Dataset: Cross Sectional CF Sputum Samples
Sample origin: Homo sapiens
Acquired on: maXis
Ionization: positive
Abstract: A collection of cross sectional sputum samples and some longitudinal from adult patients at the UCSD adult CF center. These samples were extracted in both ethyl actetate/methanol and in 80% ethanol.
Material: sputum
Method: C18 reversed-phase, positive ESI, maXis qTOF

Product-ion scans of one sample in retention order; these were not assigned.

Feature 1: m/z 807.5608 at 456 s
{"ms2": [
  {"mz": 805.547, "relInt": 9},
  {"mz": 805.200, "relInt": 9},
  {"mz": 747.473, "relInt": 9},
  {"mz": 648.722, "relInt": 10},
  {"mz": 624.527, "relInt": 10},
  {"mz": 622.487, "relInt": 10},
  {"mz": 621.495, "relInt": 9},
  {"mz": 493.237, "relInt": 9},
  {"mz": 465.223, "relInt": 11},
  {"mz": 459.154, "relInt": 10},
  {"mz": 449.822, "relInt": 9},
  {"mz": 437.163, "relInt": 11},
  {"mz": 427.417, "relInt": 12},
  {"mz": 419.245, "relInt": 11},
  {"mz": 387.275, "relInt": 11},
  {"mz": 357.004, "relInt": 10},
  {"mz": 339.290, "relInt": 11},
  {"mz": 327.720, "relInt": 9},
  {"mz": 247.242, "relInt": 11},
  {"mz": 207.983, "relInt": 10},
  {"mz": 185.064, "relInt": 10},
  {"mz": 184.062, "relInt": 100},
  {"mz": 161.113, "relInt": 9},
  {"mz": 147.972, "relInt": 10},
  {"mz": 146.972, "relInt": 11},
  {"mz": 120.952, "relInt": 10},
  {"mz": 97.086, "relInt": 10},
  {"mz": 83.022, "relInt": 10}
]}

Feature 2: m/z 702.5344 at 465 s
{"ms2": [
  {"mz": 702.528, "relInt": 9},
  {"mz": 564.506, "relInt": 10},
  {"mz": 563.533, "relInt": 9},
  {"mz": 510.193, "relInt": 8},
  {"mz": 503.314, "relInt": 8},
  {"mz": 490.733, "relInt": 9},
  {"mz": 475.354, "relInt": 9},
  {"mz": 445.226, "relInt": 9},
  {"mz": 364.253, "relInt": 7},
  {"mz": 341.292, "relInt": 8},
  {"mz": 339.278, "relInt": 9},
  {"mz": 338.264, "relInt": 12},
  {"mz": 337.268, "relInt": 21},
  {"mz": 334.907, "relInt": 9},
  {"mz": 304.964, "relInt": 8},
  {"mz": 291.185, "relInt": 7},
  {"mz": 279.268, "relInt": 9},
  {"mz": 266.285, "relInt": 7},
  {"mz": 256.779, "relInt": 8},
  {"mz": 197.224, "relInt": 10},
  {"mz": 185.068, "relInt": 9},
  {"mz": 184.107, "relInt": 8},
  {"mz": 184.061, "relInt": 100},
  {"mz": 124.986, "relInt": 12},
  {"mz": 114.852, "relInt": 7},
  {"mz": 83.931, "relInt": 11},
  {"mz": 81.052, "relInt": 10},
  {"mz": 52.025, "relInt": 9}
]}

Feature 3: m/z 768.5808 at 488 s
{"ms2": [
  {"mz": 768.590, "relInt": 13},
  {"mz": 768.583, "relInt": 27},
  {"mz": 765.571, "relInt": 12},
  {"mz": 728.524, "relInt": 9},
  {"mz": 710.512, "relInt": 12},
  {"mz": 708.549, "relInt": 9},
  {"mz": 664.816, "relInt": 9},
  {"mz": 629.565, "relInt": 12},
  {"mz": 625.516, "relInt": 12},
  {"mz": 599.531, "relInt": 9},
  {"mz": 577.513, "relInt": 10},
  {"mz": 385.263, "relInt": 9},
  {"mz": 336.032, "relInt": 11},
  {"mz": 314.991, "relInt": 9},
  {"mz": 306.838, "relInt": 8},
  {"mz": 297.014, "relInt": 10},
  {"mz": 239.240, "relInt": 9},
  {"mz": 228.070, "relInt": 9},
  {"mz": 185.063, "relInt": 10},
  {"mz": 184.063, "relInt": 100},
  {"mz": 184.018, "relInt": 10},
  {"mz": 164.982, "relInt": 11},
  {"mz": 164.023, "relInt": 9},
  {"mz": 163.994, "relInt": 9},
  {"mz": 140.128, "relInt": 9},
  {"mz": 134.993, "relInt": 12},
  {"mz": 95.069, "relInt": 17},
  {"mz": 86.076, "relInt": 11}
]}

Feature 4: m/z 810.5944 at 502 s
{"ms2": [
  {"mz": 810.592, "relInt": 11},
  {"mz": 808.577, "relInt": 11},
  {"mz": 806.549, "relInt": 5},
  {"mz": 753.496, "relInt": 4},
  {"mz": 699.843, "relInt": 5},
  {"mz": 669.658, "relInt": 5},
  {"mz": 627.528, "relInt": 7},
  {"mz": 626.312, "relInt": 4},
  {"mz": 625.506, "relInt": 5},
  {"mz": 603.521, "relInt": 5},
  {"mz": 474.362, "relInt": 7},
  {"mz": 454.989, "relInt": 5},
  {"mz": 344.218, "relInt": 5},
  {"mz": 339.281, "relInt": 9},
  {"mz": 337.276, "relInt": 5},
  {"mz": 207.988, "relInt": 7},
  {"mz": 204.073, "relInt": 7},
  {"mz": 186.066, "relInt": 6},
  {"mz": 185.065, "relInt": 12},
  {"mz": 184.061, "relInt": 100},
  {"mz": 161.123, "relInt": 5},
  {"mz": 146.967, "relInt": 7},
  {"mz": 138.045, "relInt": 8},
  {"mz": 123.103, "relInt": 5},
  {"mz": 123.087, "relInt": 4},
  {"mz": 113.073, "relInt": 4},
  {"mz": 86.077, "relInt": 10},
  {"mz": 80.925, "relInt": 4}
]}

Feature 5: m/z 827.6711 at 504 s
{"ms2": [
  {"mz": 827.675, "relInt": 12},
  {"mz": 824.634, "relInt": 6},
  {"mz": 804.548, "relInt": 6},
  {"mz": 755.691, "relInt": 6},
  {"mz": 711.317, "relInt": 5},
  {"mz": 665.000, "relInt": 6},
  {"mz": 614.429, "relInt": 7},
  {"mz": 524.121, "relInt": 6},
  {"mz": 499.260, "relInt": 7},
  {"mz": 442.913, "relInt": 7},
  {"mz": 432.723, "relInt": 6},
  {"mz": 415.983, "relInt": 9},
  {"mz": 353.250, "relInt": 7},
  {"mz": 350.271, "relInt": 5},
  {"mz": 309.312, "relInt": 7},
  {"mz": 272.029, "relInt": 6},
  {"mz": 245.993, "relInt": 7},
  {"mz": 222.001, "relInt": 7},
  {"mz": 213.099, "relInt": 5},
  {"mz": 208.917, "relInt": 8},
  {"mz": 194.991, "relInt": 6},
  {"mz": 192.068, "relInt": 5},
  {"mz": 185.066, "relInt": 14},
  {"mz": 184.992, "relInt": 6},
  {"mz": 184.062, "relInt": 100},
  {"mz": 146.968, "relInt": 5},
  {"mz": 134.008, "relInt": 7},
  {"mz": 86.083, "relInt": 10}
]}

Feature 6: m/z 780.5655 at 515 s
{"ms2": [
  {"mz": 777.554, "relInt": 7},
  {"mz": 725.556, "relInt": 9},
  {"mz": 724.527, "relInt": 7},
  {"mz": 639.559, "relInt": 8},
  {"mz": 623.580, "relInt": 7},
  {"mz": 605.533, "relInt": 7},
  {"mz": 553.887, "relInt": 8},
  {"mz": 511.389, "relInt": 6},
  {"mz": 418.299, "relInt": 8},
  {"mz": 417.290, "relInt": 6},
  {"mz": 400.102, "relInt": 7},
  {"mz": 392.294, "relInt": 11},
  {"mz": 389.320, "relInt": 7},
  {"mz": 389.296, "relInt": 13},
  {"mz": 361.341, "relInt": 8},
  {"mz": 358.023, "relInt": 8},
  {"mz": 341.285, "relInt": 6},
  {"mz": 339.291, "relInt": 11},
  {"mz": 337.274, "relInt": 10},
  {"mz": 270.974, "relInt": 7},
  {"mz": 203.162, "relInt": 6},
  {"mz": 185.068, "relInt": 12},
  {"mz": 184.062, "relInt": 100},
  {"mz": 134.039, "relInt": 9},
  {"mz": 123.065, "relInt": 7},
  {"mz": 122.858, "relInt": 7},
  {"mz": 97.080, "relInt": 7},
  {"mz": 74.079, "relInt": 6}
]}

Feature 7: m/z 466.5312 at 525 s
{"ms2": [
  {"mz": 466.532, "relInt": 100},
  {"mz": 463.972, "relInt": 5},
  {"mz": 447.250, "relInt": 9},
  {"mz": 409.203, "relInt": 5},
  {"mz": 389.194, "relInt": 7},
  {"mz": 381.336, "relInt": 8},
  {"mz": 358.023, "relInt": 6},
  {"mz": 319.243, "relInt": 6},
  {"mz": 311.175, "relInt": 5},
  {"mz": 308.152, "relInt": 10},
  {"mz": 303.252, "relInt": 10},
  {"mz": 256.228, "relInt": 12},
  {"mz": 242.275, "relInt": 17},
  {"mz": 195.127, "relInt": 9},
  {"mz": 184.871, "relInt": 9},
  {"mz": 167.024, "relInt": 7},
  {"mz": 165.120, "relInt": 8},
  {"mz": 157.188, "relInt": 8},
  {"mz": 155.005, "relInt": 11},
  {"mz": 140.052, "relInt": 13},
  {"mz": 135.988, "relInt": 13},
  {"mz": 134.989, "relInt": 12},
  {"mz": 121.055, "relInt": 7},
  {"mz": 89.041, "relInt": 12}
]}

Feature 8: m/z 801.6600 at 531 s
{"ms2": [
  {"mz": 801.654, "relInt": 10},
  {"mz": 749.513, "relInt": 6},
  {"mz": 746.493, "relInt": 9},
  {"mz": 745.478, "relInt": 12},
  {"mz": 743.587, "relInt": 6},
  {"mz": 742.567, "relInt": 6},
  {"mz": 684.493, "relInt": 9},
  {"mz": 622.493, "relInt": 9},
  {"mz": 621.488, "relInt": 10},
  {"mz": 609.438, "relInt": 7},
  {"mz": 607.324, "relInt": 6},
  {"mz": 607.266, "relInt": 7},
  {"mz": 599.484, "relInt": 15},
  {"mz": 545.465, "relInt": 7},
  {"mz": 539.238, "relInt": 6},
  {"mz": 460.239, "relInt": 7},
  {"mz": 388.296, "relInt": 6},
  {"mz": 363.024, "relInt": 8},
  {"mz": 359.020, "relInt": 8},
  {"mz": 250.242, "relInt": 6},
  {"mz": 204.077, "relInt": 12},
  {"mz": 194.987, "relInt": 12},
  {"mz": 186.066, "relInt": 6},
  {"mz": 185.062, "relInt": 6},
  {"mz": 184.061, "relInt": 100},
  {"mz": 146.968, "relInt": 6},
  {"mz": 104.092, "relInt": 7},
  {"mz": 86.079, "relInt": 7}
]}

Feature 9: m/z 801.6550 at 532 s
{"ms2": [
  {"mz": 745.469, "relInt": 18},
  {"mz": 742.556, "relInt": 11},
  {"mz": 709.505, "relInt": 9},
  {"mz": 663.563, "relInt": 9},
  {"mz": 621.524, "relInt": 9},
  {"mz": 621.485, "relInt": 19},
  {"mz": 605.528, "relInt": 7},
  {"mz": 585.513, "relInt": 8},
  {"mz": 461.266, "relInt": 11},
  {"mz": 417.891, "relInt": 8},
  {"mz": 388.998, "relInt": 8},
  {"mz": 366.080, "relInt": 8},
  {"mz": 341.065, "relInt": 9},
  {"mz": 301.212, "relInt": 8},
  {"mz": 283.987, "relInt": 8},
  {"mz": 226.939, "relInt": 7},
  {"mz": 221.953, "relInt": 8},
  {"mz": 206.879, "relInt": 7},
  {"mz": 204.075, "relInt": 7},
  {"mz": 186.063, "relInt": 21},
  {"mz": 185.067, "relInt": 13},
  {"mz": 184.062, "relInt": 100},
  {"mz": 168.052, "relInt": 8},
  {"mz": 164.973, "relInt": 8},
  {"mz": 163.998, "relInt": 8},
  {"mz": 146.970, "relInt": 12},
  {"mz": 111.103, "relInt": 8},
  {"mz": 109.084, "relInt": 14}
]}

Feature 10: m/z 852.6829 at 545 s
{"ms2": [
  {"mz": 850.590, "relInt": 9},
  {"mz": 850.398, "relInt": 12},
  {"mz": 849.661, "relInt": 10},
  {"mz": 830.573, "relInt": 9},
  {"mz": 812.874, "relInt": 8},
  {"mz": 809.007, "relInt": 9},
  {"mz": 807.997, "relInt": 13},
  {"mz": 792.526, "relInt": 10},
  {"mz": 790.708, "relInt": 10},
  {"mz": 768.589, "relInt": 14},
  {"mz": 684.016, "relInt": 9},
  {"mz": 615.731, "relInt": 10},
  {"mz": 578.511, "relInt": 9},
  {"mz": 476.682, "relInt": 8},
  {"mz": 464.739, "relInt": 10},
  {"mz": 437.916, "relInt": 10},
  {"mz": 345.005, "relInt": 10},
  {"mz": 321.157, "relInt": 8},
  {"mz": 315.020, "relInt": 10},
  {"mz": 307.971, "relInt": 11},
  {"mz": 270.964, "relInt": 9},
  {"mz": 221.989, "relInt": 8},
  {"mz": 185.061, "relInt": 18},
  {"mz": 184.062, "relInt": 100},
  {"mz": 183.199, "relInt": 10},
  {"mz": 140.055, "relInt": 9},
  {"mz": 108.030, "relInt": 10},
  {"mz": 98.972, "relInt": 9}
]}

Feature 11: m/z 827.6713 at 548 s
{"ms2": [
  {"mz": 790.612, "relInt": 6},
  {"mz": 771.487, "relInt": 11},
  {"mz": 713.987, "relInt": 6},
  {"mz": 711.530, "relInt": 7},
  {"mz": 709.499, "relInt": 11},
  {"mz": 625.512, "relInt": 6},
  {"mz": 584.926, "relInt": 6},
  {"mz": 564.447, "relInt": 6},
  {"mz": 551.503, "relInt": 9},
  {"mz": 524.549, "relInt": 6},
  {"mz": 511.348, "relInt": 7},
  {"mz": 492.179, "relInt": 10},
  {"mz": 427.236, "relInt": 7},
  {"mz": 425.164, "relInt": 6},
  {"mz": 264.255, "relInt": 14},
  {"mz": 233.172, "relInt": 7},
  {"mz": 222.004, "relInt": 6},
  {"mz": 186.070, "relInt": 6},
  {"mz": 185.065, "relInt": 7},
  {"mz": 184.062, "relInt": 100},
  {"mz": 183.950, "relInt": 7},
  {"mz": 176.050, "relInt": 9},
  {"mz": 168.022, "relInt": 7},
  {"mz": 166.049, "relInt": 8},
  {"mz": 153.117, "relInt": 5},
  {"mz": 124.985, "relInt": 7},
  {"mz": 121.031, "relInt": 8},
  {"mz": 81.054, "relInt": 7}
]}

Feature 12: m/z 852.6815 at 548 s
{"ms2": [
  {"mz": 850.677, "relInt": 6},
  {"mz": 808.606, "relInt": 6},
  {"mz": 794.518, "relInt": 7},
  {"mz": 791.591, "relInt": 11},
  {"mz": 790.577, "relInt": 8},
  {"mz": 733.504, "relInt": 7},
  {"mz": 729.494, "relInt": 6},
  {"mz": 728.503, "relInt": 6},
  {"mz": 727.553, "relInt": 7},
  {"mz": 724.859, "relInt": 7},
  {"mz": 663.827, "relInt": 6},
  {"mz": 638.852, "relInt": 6},
  {"mz": 624.488, "relInt": 8},
  {"mz": 621.486, "relInt": 6},
  {"mz": 384.978, "relInt": 7},
  {"mz": 382.754, "relInt": 8},
  {"mz": 380.952, "relInt": 6},
  {"mz": 364.765, "relInt": 7},
  {"mz": 320.872, "relInt": 8},
  {"mz": 308.291, "relInt": 7},
  {"mz": 274.111, "relInt": 7},
  {"mz": 264.260, "relInt": 8},
  {"mz": 204.081, "relInt": 6},
  {"mz": 201.039, "relInt": 7},
  {"mz": 185.071, "relInt": 14},
  {"mz": 184.063, "relInt": 100},
  {"mz": 138.038, "relInt": 8},
  {"mz": 66.922, "relInt": 6}
]}

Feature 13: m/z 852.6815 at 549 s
{"ms2": [
  {"mz": 850.676, "relInt": 13},
  {"mz": 849.663, "relInt": 7},
  {"mz": 848.658, "relInt": 9},
  {"mz": 798.519, "relInt": 7},
  {"mz": 795.561, "relInt": 8},
  {"mz": 782.565, "relInt": 7},
  {"mz": 768.556, "relInt": 8},
  {"mz": 725.549, "relInt": 20},
  {"mz": 451.279, "relInt": 8},
  {"mz": 382.435, "relInt": 8},
  {"mz": 354.339, "relInt": 8},
  {"mz": 327.339, "relInt": 7},
  {"mz": 317.810, "relInt": 10},
  {"mz": 305.965, "relInt": 9},
  {"mz": 283.992, "relInt": 8},
  {"mz": 263.228, "relInt": 7},
  {"mz": 238.217, "relInt": 8},
  {"mz": 228.929, "relInt": 8},
  {"mz": 215.197, "relInt": 9},
  {"mz": 206.079, "relInt": 7},
  {"mz": 185.063, "relInt": 21},
  {"mz": 184.061, "relInt": 100},
  {"mz": 176.127, "relInt": 9},
  {"mz": 168.081, "relInt": 8},
  {"mz": 167.968, "relInt": 10},
  {"mz": 167.216, "relInt": 8},
  {"mz": 147.000, "relInt": 7},
  {"mz": 97.049, "relInt": 8}
]}

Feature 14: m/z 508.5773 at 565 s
{"ms2": [
  {"mz": 508.579, "relInt": 100},
  {"mz": 480.230, "relInt": 8},
  {"mz": 382.319, "relInt": 10},
  {"mz": 372.954, "relInt": 12},
  {"mz": 371.321, "relInt": 11},
  {"mz": 370.153, "relInt": 10},
  {"mz": 347.172, "relInt": 9},
  {"mz": 346.787, "relInt": 14},
  {"mz": 337.188, "relInt": 9},
  {"mz": 337.100, "relInt": 10},
  {"mz": 296.908, "relInt": 10},
  {"mz": 284.285, "relInt": 20},
  {"mz": 268.287, "relInt": 8},
  {"mz": 256.291, "relInt": 13},
  {"mz": 256.250, "relInt": 17},
  {"mz": 254.268, "relInt": 10},
  {"mz": 247.129, "relInt": 9},
  {"mz": 242.843, "relInt": 10},
  {"mz": 230.973, "relInt": 9},
  {"mz": 221.912, "relInt": 10},
  {"mz": 220.874, "relInt": 15},
  {"mz": 185.875, "relInt": 9},
  {"mz": 185.209, "relInt": 11},
  {"mz": 176.977, "relInt": 10},
  {"mz": 176.050, "relInt": 9},
  {"mz": 150.996, "relInt": 12},
  {"mz": 116.053, "relInt": 13},
  {"mz": 99.094, "relInt": 12}
]}

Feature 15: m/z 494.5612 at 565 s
{"ms2": [
  {"mz": 494.562, "relInt": 100},
  {"mz": 492.549, "relInt": 10},
  {"mz": 491.367, "relInt": 7},
  {"mz": 490.152, "relInt": 8},
  {"mz": 400.794, "relInt": 6},
  {"mz": 364.169, "relInt": 12},
  {"mz": 359.228, "relInt": 7},
  {"mz": 325.149, "relInt": 9},
  {"mz": 312.042, "relInt": 11},
  {"mz": 308.111, "relInt": 12},
  {"mz": 295.109, "relInt": 10},
  {"mz": 272.957, "relInt": 7},
  {"mz": 272.274, "relInt": 12},
  {"mz": 271.789, "relInt": 12},
  {"mz": 257.936, "relInt": 14},
  {"mz": 254.049, "relInt": 10},
  {"mz": 251.117, "relInt": 8},
  {"mz": 248.008, "relInt": 11},
  {"mz": 242.835, "relInt": 8},
  {"mz": 242.272, "relInt": 8},
  {"mz": 240.126, "relInt": 10},
  {"mz": 239.135, "relInt": 8},
  {"mz": 199.978, "relInt": 11},
  {"mz": 198.908, "relInt": 12},
  {"mz": 150.079, "relInt": 11},
  {"mz": 147.106, "relInt": 7},
  {"mz": 134.011, "relInt": 12},
  {"mz": 128.943, "relInt": 12}
]}

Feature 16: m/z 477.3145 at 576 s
{"ms2": [
  {"mz": 475.333, "relInt": 26},
  {"mz": 439.181, "relInt": 35},
  {"mz": 417.367, "relInt": 34},
  {"mz": 375.138, "relInt": 32},
  {"mz": 373.085, "relInt": 43},
  {"mz": 365.189, "relInt": 81},
  {"mz": 348.173, "relInt": 35},
  {"mz": 346.776, "relInt": 39},
  {"mz": 339.272, "relInt": 25},
  {"mz": 337.100, "relInt": 30},
  {"mz": 324.862, "relInt": 24},
  {"mz": 312.288, "relInt": 30},
  {"mz": 311.287, "relInt": 28},
  {"mz": 305.165, "relInt": 47},
  {"mz": 300.068, "relInt": 29},
  {"mz": 272.094, "relInt": 32},
  {"mz": 255.106, "relInt": 41},
  {"mz": 245.108, "relInt": 41},
  {"mz": 242.835, "relInt": 34},
  {"mz": 228.256, "relInt": 34},
  {"mz": 219.119, "relInt": 35},
  {"mz": 208.125, "relInt": 31},
  {"mz": 206.102, "relInt": 42},
  {"mz": 184.882, "relInt": 28},
  {"mz": 178.967, "relInt": 41},
  {"mz": 171.006, "relInt": 40},
  {"mz": 159.101, "relInt": 39},
  {"mz": 153.042, "relInt": 100}
]}

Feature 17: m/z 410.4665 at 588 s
{"ms2": [
  {"mz": 410.466, "relInt": 100},
  {"mz": 353.232, "relInt": 10},
  {"mz": 353.180, "relInt": 7},
  {"mz": 346.742, "relInt": 12},
  {"mz": 332.053, "relInt": 10},
  {"mz": 313.015, "relInt": 8},
  {"mz": 277.131, "relInt": 8},
  {"mz": 271.196, "relInt": 8},
  {"mz": 269.219, "relInt": 8},
  {"mz": 261.004, "relInt": 7},
  {"mz": 255.131, "relInt": 6},
  {"mz": 242.270, "relInt": 19},
  {"mz": 214.139, "relInt": 10},
  {"mz": 213.102, "relInt": 9},
  {"mz": 211.032, "relInt": 9},
  {"mz": 151.138, "relInt": 8},
  {"mz": 133.069, "relInt": 13},
  {"mz": 119.032, "relInt": 12},
  {"mz": 116.046, "relInt": 13},
  {"mz": 110.963, "relInt": 11},
  {"mz": 51.936, "relInt": 6}
]}

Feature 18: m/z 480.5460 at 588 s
{"ms2": [
  {"mz": 480.548, "relInt": 100},
  {"mz": 478.524, "relInt": 10},
  {"mz": 478.276, "relInt": 8},
  {"mz": 445.528, "relInt": 11},
  {"mz": 434.665, "relInt": 8},
  {"mz": 357.113, "relInt": 7},
  {"mz": 338.233, "relInt": 8},
  {"mz": 307.950, "relInt": 7},
  {"mz": 287.051, "relInt": 8},
  {"mz": 257.257, "relInt": 10},
  {"mz": 256.295, "relInt": 8},
  {"mz": 249.137, "relInt": 7},
  {"mz": 216.921, "relInt": 9},
  {"mz": 209.032, "relInt": 9},
  {"mz": 201.036, "relInt": 9},
  {"mz": 195.961, "relInt": 10},
  {"mz": 195.113, "relInt": 10},
  {"mz": 184.879, "relInt": 8},
  {"mz": 176.053, "relInt": 9},
  {"mz": 167.060, "relInt": 8},
  {"mz": 166.113, "relInt": 10},
  {"mz": 155.091, "relInt": 9},
  {"mz": 139.096, "relInt": 7},
  {"mz": 133.071, "relInt": 7},
  {"mz": 119.036, "relInt": 11},
  {"mz": 114.042, "relInt": 11},
  {"mz": 102.051, "relInt": 11},
  {"mz": 95.063, "relInt": 9}
]}

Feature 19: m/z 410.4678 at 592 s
{"ms2": [
  {"mz": 410.467, "relInt": 100},
  {"mz": 407.889, "relInt": 5},
  {"mz": 361.961, "relInt": 6},
  {"mz": 361.193, "relInt": 5},
  {"mz": 355.189, "relInt": 3},
  {"mz": 349.699, "relInt": 4},
  {"mz": 306.184, "relInt": 5},
  {"mz": 303.082, "relInt": 7},
  {"mz": 284.185, "relInt": 7},
  {"mz": 283.056, "relInt": 6},
  {"mz": 271.314, "relInt": 6},
  {"mz": 254.268, "relInt": 6},
  {"mz": 251.032, "relInt": 6},
  {"mz": 242.293, "relInt": 6},
  {"mz": 239.043, "relInt": 4},
  {"mz": 238.739, "relInt": 3},
  {"mz": 227.026, "relInt": 5},
  {"mz": 216.915, "relInt": 4},
  {"mz": 214.250, "relInt": 5},
  {"mz": 206.888, "relInt": 5},
  {"mz": 186.211, "relInt": 7},
  {"mz": 175.020, "relInt": 6},
  {"mz": 172.071, "relInt": 6},
  {"mz": 170.986, "relInt": 5},
  {"mz": 167.029, "relInt": 7},
  {"mz": 122.889, "relInt": 6},
  {"mz": 109.085, "relInt": 13},
  {"mz": 79.031, "relInt": 6}
]}

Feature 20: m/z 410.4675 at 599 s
{"ms2": [
  {"mz": 410.468, "relInt": 100},
  {"mz": 365.186, "relInt": 7},
  {"mz": 341.109, "relInt": 8},
  {"mz": 337.319, "relInt": 9},
  {"mz": 309.155, "relInt": 7},
  {"mz": 301.143, "relInt": 8},
  {"mz": 294.048, "relInt": 11},
  {"mz": 270.316, "relInt": 11},
  {"mz": 260.160, "relInt": 9},
  {"mz": 259.125, "relInt": 14},
  {"mz": 242.265, "relInt": 11},
  {"mz": 201.104, "relInt": 8},
  {"mz": 184.196, "relInt": 10},
  {"mz": 184.059, "relInt": 9},
  {"mz": 158.963, "relInt": 10},
  {"mz": 158.182, "relInt": 13},
  {"mz": 148.074, "relInt": 9},
  {"mz": 138.080, "relInt": 10},
  {"mz": 133.050, "relInt": 8},
  {"mz": 121.060, "relInt": 16},
  {"mz": 90.960, "relInt": 16},
  {"mz": 83.068, "relInt": 11},
  {"mz": 80.929, "relInt": 13}
]}

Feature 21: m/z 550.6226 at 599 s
{"ms2": [
  {"mz": 550.624, "relInt": 100},
  {"mz": 547.379, "relInt": 11},
  {"mz": 509.314, "relInt": 19},
  {"mz": 489.386, "relInt": 12},
  {"mz": 481.258, "relInt": 11},
  {"mz": 400.257, "relInt": 10},
  {"mz": 378.229, "relInt": 9},
  {"mz": 375.210, "relInt": 12},
  {"mz": 359.156, "relInt": 9},
  {"mz": 346.228, "relInt": 11},
  {"mz": 342.197, "relInt": 13},
  {"mz": 339.122, "relInt": 12},
  {"mz": 324.089, "relInt": 11},
  {"mz": 298.331, "relInt": 12},
  {"mz": 297.775, "relInt": 14},
  {"mz": 297.158, "relInt": 12},
  {"mz": 293.104, "relInt": 11},
  {"mz": 239.138, "relInt": 11},
  {"mz": 226.086, "relInt": 10},
  {"mz": 226.036, "relInt": 13},
  {"mz": 221.128, "relInt": 13},
  {"mz": 218.904, "relInt": 15},
  {"mz": 210.140, "relInt": 12},
  {"mz": 184.876, "relInt": 10},
  {"mz": 176.050, "relInt": 9},
  {"mz": 162.051, "relInt": 11},
  {"mz": 124.923, "relInt": 15},
  {"mz": 95.065, "relInt": 9}
]}

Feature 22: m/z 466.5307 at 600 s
{"ms2": [
  {"mz": 466.529, "relInt": 100},
  {"mz": 464.282, "relInt": 34},
  {"mz": 462.099, "relInt": 21},
  {"mz": 451.447, "relInt": 20},
  {"mz": 421.283, "relInt": 40},
  {"mz": 421.213, "relInt": 19},
  {"mz": 406.301, "relInt": 29},
  {"mz": 304.007, "relInt": 39},
  {"mz": 291.976, "relInt": 22},
  {"mz": 284.807, "relInt": 40},
  {"mz": 244.838, "relInt": 33},
  {"mz": 239.138, "relInt": 39},
  {"mz": 216.090, "relInt": 22},
  {"mz": 211.090, "relInt": 27},
  {"mz": 206.885, "relInt": 26},
  {"mz": 184.874, "relInt": 23},
  {"mz": 160.012, "relInt": 15},
  {"mz": 156.892, "relInt": 43},
  {"mz": 154.009, "relInt": 33},
  {"mz": 151.004, "relInt": 29},
  {"mz": 141.023, "relInt": 27},
  {"mz": 134.993, "relInt": 31},
  {"mz": 121.086, "relInt": 45}
]}

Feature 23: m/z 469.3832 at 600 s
{"ms2": [
  {"mz": 469.381, "relInt": 100},
  {"mz": 467.542, "relInt": 15},
  {"mz": 467.491, "relInt": 4},
  {"mz": 466.498, "relInt": 5},
  {"mz": 428.450, "relInt": 6},
  {"mz": 425.320, "relInt": 5},
  {"mz": 423.097, "relInt": 5},
  {"mz": 376.360, "relInt": 4},
  {"mz": 333.181, "relInt": 6},
  {"mz": 281.100, "relInt": 4},
  {"mz": 242.842, "relInt": 6},
  {"mz": 242.275, "relInt": 4},
  {"mz": 234.001, "relInt": 5},
  {"mz": 233.123, "relInt": 5},
  {"mz": 223.086, "relInt": 5},
  {"mz": 221.101, "relInt": 7},
  {"mz": 199.088, "relInt": 5},
  {"mz": 195.113, "relInt": 6},
  {"mz": 185.873, "relInt": 5},
  {"mz": 184.879, "relInt": 4},
  {"mz": 176.050, "relInt": 4},
  {"mz": 167.132, "relInt": 5},
  {"mz": 162.989, "relInt": 4},
  {"mz": 148.069, "relInt": 6},
  {"mz": 148.021, "relInt": 5},
  {"mz": 136.999, "relInt": 5},
  {"mz": 113.044, "relInt": 7},
  {"mz": 103.989, "relInt": 6}
]}

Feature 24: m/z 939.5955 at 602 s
{"ms2": [
  {"mz": 939.598, "relInt": 100},
  {"mz": 935.804, "relInt": 5},
  {"mz": 817.598, "relInt": 6},
  {"mz": 750.434, "relInt": 10},
  {"mz": 749.419, "relInt": 7},
  {"mz": 695.360, "relInt": 6},
  {"mz": 694.364, "relInt": 6},
  {"mz": 676.352, "relInt": 8},
  {"mz": 637.299, "relInt": 5},
  {"mz": 621.383, "relInt": 5},
  {"mz": 585.331, "relInt": 5},
  {"mz": 583.367, "relInt": 6},
  {"mz": 581.229, "relInt": 8},
  {"mz": 529.302, "relInt": 7},
  {"mz": 528.300, "relInt": 16},
  {"mz": 527.298, "relInt": 8},
  {"mz": 473.229, "relInt": 7},
  {"mz": 472.235, "relInt": 10},
  {"mz": 471.324, "relInt": 6},
  {"mz": 450.840, "relInt": 6},
  {"mz": 416.178, "relInt": 11},
  {"mz": 415.167, "relInt": 20},
  {"mz": 404.257, "relInt": 5},
  {"mz": 340.079, "relInt": 6},
  {"mz": 219.178, "relInt": 8},
  {"mz": 203.100, "relInt": 6},
  {"mz": 201.107, "relInt": 5},
  {"mz": 159.106, "relInt": 6}
]}

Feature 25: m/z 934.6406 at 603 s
{"ms2": [
  {"mz": 806.782, "relInt": 17},
  {"mz": 805.480, "relInt": 14},
  {"mz": 796.504, "relInt": 14},
  {"mz": 768.583, "relInt": 19},
  {"mz": 750.429, "relInt": 44},
  {"mz": 749.425, "relInt": 55},
  {"mz": 731.408, "relInt": 32},
  {"mz": 694.363, "relInt": 57},
  {"mz": 693.363, "relInt": 91},
  {"mz": 675.346, "relInt": 33},
  {"mz": 641.418, "relInt": 14},
  {"mz": 639.429, "relInt": 29},
  {"mz": 638.306, "relInt": 38},
  {"mz": 637.298, "relInt": 90},
  {"mz": 619.284, "relInt": 23},
  {"mz": 583.366, "relInt": 29},
  {"mz": 582.243, "relInt": 26},
  {"mz": 581.236, "relInt": 71},
  {"mz": 563.226, "relInt": 38},
  {"mz": 528.370, "relInt": 14},
  {"mz": 528.301, "relInt": 37},
  {"mz": 527.296, "relInt": 100},
  {"mz": 513.009, "relInt": 15},
  {"mz": 472.236, "relInt": 44},
  {"mz": 471.237, "relInt": 75},
  {"mz": 416.189, "relInt": 16},
  {"mz": 415.172, "relInt": 67},
  {"mz": 259.164, "relInt": 20}
]}

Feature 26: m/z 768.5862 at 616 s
{"ms2": [
  {"mz": 768.595, "relInt": 12},
  {"mz": 710.520, "relInt": 8},
  {"mz": 709.511, "relInt": 7},
  {"mz": 707.499, "relInt": 8},
  {"mz": 648.491, "relInt": 6},
  {"mz": 628.534, "relInt": 19},
  {"mz": 627.531, "relInt": 11},
  {"mz": 598.375, "relInt": 6},
  {"mz": 467.251, "relInt": 6},
  {"mz": 390.212, "relInt": 6},
  {"mz": 365.043, "relInt": 7},
  {"mz": 288.951, "relInt": 7},
  {"mz": 288.184, "relInt": 6},
  {"mz": 249.178, "relInt": 7},
  {"mz": 215.145, "relInt": 7},
  {"mz": 194.994, "relInt": 7},
  {"mz": 193.991, "relInt": 7},
  {"mz": 185.065, "relInt": 7},
  {"mz": 184.062, "relInt": 100},
  {"mz": 183.980, "relInt": 6},
  {"mz": 176.090, "relInt": 6},
  {"mz": 172.106, "relInt": 7},
  {"mz": 158.951, "relInt": 6},
  {"mz": 147.992, "relInt": 7},
  {"mz": 146.976, "relInt": 7},
  {"mz": 120.952, "relInt": 12},
  {"mz": 105.052, "relInt": 7},
  {"mz": 87.027, "relInt": 8}
]}

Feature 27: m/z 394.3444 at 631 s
{"ms2": [
  {"mz": 394.342, "relInt": 100},
  {"mz": 392.209, "relInt": 7},
  {"mz": 355.250, "relInt": 13},
  {"mz": 323.259, "relInt": 10},
  {"mz": 322.299, "relInt": 8},
  {"mz": 322.253, "relInt": 11},
  {"mz": 314.213, "relInt": 9},
  {"mz": 298.174, "relInt": 9},
  {"mz": 273.063, "relInt": 7},
  {"mz": 270.124, "relInt": 7},
  {"mz": 231.261, "relInt": 9},
  {"mz": 230.123, "relInt": 9},
  {"mz": 228.208, "relInt": 7},
  {"mz": 200.108, "relInt": 7},
  {"mz": 195.108, "relInt": 7},
  {"mz": 194.041, "relInt": 8},
  {"mz": 184.888, "relInt": 8},
  {"mz": 172.155, "relInt": 10},
  {"mz": 167.037, "relInt": 8},
  {"mz": 160.025, "relInt": 6},
  {"mz": 135.089, "relInt": 9},
  {"mz": 134.082, "relInt": 34},
  {"mz": 129.174, "relInt": 12},
  {"mz": 103.990, "relInt": 10},
  {"mz": 94.048, "relInt": 6},
  {"mz": 90.960, "relInt": 8},
  {"mz": 76.007, "relInt": 8},
  {"mz": 67.034, "relInt": 7}
]}

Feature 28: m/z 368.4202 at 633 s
{"ms2": [
  {"mz": 368.419, "relInt": 100},
  {"mz": 327.152, "relInt": 9},
  {"mz": 326.340, "relInt": 9},
  {"mz": 324.321, "relInt": 12},
  {"mz": 307.849, "relInt": 8},
  {"mz": 263.115, "relInt": 11},
  {"mz": 233.144, "relInt": 12},
  {"mz": 213.099, "relInt": 16},
  {"mz": 210.212, "relInt": 7},
  {"mz": 198.981, "relInt": 12},
  {"mz": 196.187, "relInt": 11},
  {"mz": 184.878, "relInt": 22},
  {"mz": 184.061, "relInt": 10},
  {"mz": 181.125, "relInt": 10},
  {"mz": 179.057, "relInt": 15},
  {"mz": 168.040, "relInt": 9},
  {"mz": 167.036, "relInt": 8},
  {"mz": 149.911, "relInt": 8},
  {"mz": 104.070, "relInt": 10}
]}

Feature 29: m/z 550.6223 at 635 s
{"ms2": [
  {"mz": 550.620, "relInt": 100},
  {"mz": 548.463, "relInt": 10},
  {"mz": 547.579, "relInt": 10},
  {"mz": 497.273, "relInt": 24},
  {"mz": 480.129, "relInt": 10},
  {"mz": 461.351, "relInt": 12},
  {"mz": 403.153, "relInt": 10},
  {"mz": 385.149, "relInt": 10},
  {"mz": 371.179, "relInt": 11},
  {"mz": 364.184, "relInt": 10},
  {"mz": 363.166, "relInt": 16},
  {"mz": 313.004, "relInt": 10},
  {"mz": 312.006, "relInt": 10},
  {"mz": 305.127, "relInt": 13},
  {"mz": 296.316, "relInt": 14},
  {"mz": 296.254, "relInt": 11},
  {"mz": 283.250, "relInt": 10},
  {"mz": 258.805, "relInt": 12},
  {"mz": 256.253, "relInt": 11},
  {"mz": 233.111, "relInt": 10},
  {"mz": 218.907, "relInt": 23},
  {"mz": 210.137, "relInt": 11},
  {"mz": 203.924, "relInt": 10},
  {"mz": 176.054, "relInt": 10},
  {"mz": 134.993, "relInt": 15},
  {"mz": 103.995, "relInt": 11},
  {"mz": 94.046, "relInt": 10},
  {"mz": 85.897, "relInt": 10}
]}

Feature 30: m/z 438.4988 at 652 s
{"ms2": [
  {"mz": 438.499, "relInt": 100},
  {"mz": 436.486, "relInt": 7},
  {"mz": 425.114, "relInt": 4},
  {"mz": 409.340, "relInt": 5},
  {"mz": 399.116, "relInt": 5},
  {"mz": 392.184, "relInt": 5},
  {"mz": 303.185, "relInt": 5},
  {"mz": 300.206, "relInt": 6},
  {"mz": 295.157, "relInt": 5},
  {"mz": 269.036, "relInt": 7},
  {"mz": 242.276, "relInt": 5},
  {"mz": 242.095, "relInt": 5},
  {"mz": 231.039, "relInt": 6},
  {"mz": 217.090, "relInt": 5},
  {"mz": 214.243, "relInt": 5},
  {"mz": 203.167, "relInt": 4},
  {"mz": 186.236, "relInt": 6},
  {"mz": 177.059, "relInt": 5},
  {"mz": 176.055, "relInt": 14},
  {"mz": 164.107, "relInt": 6},
  {"mz": 155.044, "relInt": 6},
  {"mz": 152.103, "relInt": 4},
  {"mz": 149.191, "relInt": 4},
  {"mz": 147.992, "relInt": 5},
  {"mz": 147.002, "relInt": 5},
  {"mz": 117.044, "relInt": 6},
  {"mz": 104.997, "relInt": 4},
  {"mz": 103.989, "relInt": 6}
]}
